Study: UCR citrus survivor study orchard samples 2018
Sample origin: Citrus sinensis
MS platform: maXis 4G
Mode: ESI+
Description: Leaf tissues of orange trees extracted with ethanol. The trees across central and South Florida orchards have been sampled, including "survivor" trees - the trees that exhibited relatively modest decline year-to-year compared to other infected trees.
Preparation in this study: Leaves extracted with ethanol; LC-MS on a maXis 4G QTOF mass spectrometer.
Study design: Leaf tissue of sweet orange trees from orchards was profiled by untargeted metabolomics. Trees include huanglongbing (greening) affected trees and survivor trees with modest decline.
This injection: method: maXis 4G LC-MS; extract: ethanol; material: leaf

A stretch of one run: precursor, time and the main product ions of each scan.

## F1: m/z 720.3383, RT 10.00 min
517.247 (142), 531.226 (69), 545.240 (159), 546.246 (77), 560.264 (224), 561.264 (116), 574.260 (72), 599.514 (95), 632.324 (90), 646.294 (103), 661.327 (999), 662.330 (367), 663.329 (124), 720.340 (989)

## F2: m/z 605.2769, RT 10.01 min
431.220 (47), 444.193 (28), 445.205 (27), 460.228 (28), 473.232 (59), 474.240 (51), 487.249 (120), 488.252 (33), 515.243 (31), 531.242 (77), 532.244 (56), 533.256 (207), 534.260 (41), 605.276 (999)

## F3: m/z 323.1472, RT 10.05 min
79.058 (139), 143.090 (173), 145.051 (130), 173.095 (191), 179.081 (127), 204.886 (130), 239.068 (205), 241.052 (191), 253.081 (141), 255.066 (306), 275.204 (127), 281.079 (479), 297.110 (292), 323.148 (999)

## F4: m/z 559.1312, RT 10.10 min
207.035 (59), 209.031 (35), 225.058 (51), 287.011 (20), 299.065 (22), 301.062 (25), 355.073 (32), 373.098 (52), 431.105 (21), 555.312 (31), 557.240 (30), 557.337 (22), 557.383 (92), 559.132 (999)

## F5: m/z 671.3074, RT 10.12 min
423.215 (141), 437.231 (137), 480.246 (127), 481.220 (208), 497.252 (212), 523.235 (250), 524.236 (229), 597.275 (122), 598.280 (155), 625.263 (999), 626.272 (389), 627.321 (547), 628.323 (171), 671.307 (836)

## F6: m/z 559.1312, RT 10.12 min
97.068 (119), 196.232 (86), 239.113 (92), 283.052 (130), 333.280 (86), 335.300 (95), 338.106 (101), 373.096 (127), 513.305 (107), 534.274 (99), 547.820 (101), 556.406 (97), 557.384 (397), 559.134 (999)

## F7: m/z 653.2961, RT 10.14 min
465.237 (88), 493.260 (529), 494.271 (150), 518.225 (79), 522.240 (79), 537.248 (242), 547.238 (142), 551.270 (184), 565.276 (88), 566.288 (395), 567.297 (206), 568.289 (81), 593.279 (104), 653.300 (999)

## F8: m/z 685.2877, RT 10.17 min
511.272 (208), 512.280 (500), 526.290 (161), 539.263 (264), 554.287 (282), 576.271 (156), 599.279 (292), 613.314 (138), 636.289 (356), 641.295 (999), 642.296 (574), 643.290 (183), 683.443 (228), 685.278 (524)

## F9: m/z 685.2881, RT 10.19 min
411.220 (344), 425.241 (220), 512.287 (360), 575.266 (350), 576.271 (901), 577.278 (249), 598.280 (371), 623.289 (281), 636.292 (949), 637.290 (540), 641.297 (999), 642.295 (371), 682.331 (278), 683.450 (313)

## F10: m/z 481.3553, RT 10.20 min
221.259 (41), 251.067 (477), 252.068 (46), 269.078 (95), 300.231 (43), 323.155 (41), 439.342 (43), 446.380 (43), 460.325 (41), 476.268 (40), 478.266 (52), 479.312 (109), 479.348 (104), 481.349 (999)

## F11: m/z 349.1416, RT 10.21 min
123.081 (158), 130.994 (69), 177.134 (86), 200.852 (72), 219.014 (86), 228.184 (76), 245.180 (74), 255.213 (76), 292.984 (59), 293.141 (59), 293.172 (80), 347.147 (63), 347.252 (126), 349.145 (999)

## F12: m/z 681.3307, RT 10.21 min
394.111 (119), 445.202 (134), 449.198 (156), 454.170 (103), 502.231 (113), 554.518 (177), 575.265 (561), 576.264 (177), 635.289 (999), 636.292 (429), 637.301 (111), 641.294 (494), 642.303 (129), 650.312 (123)
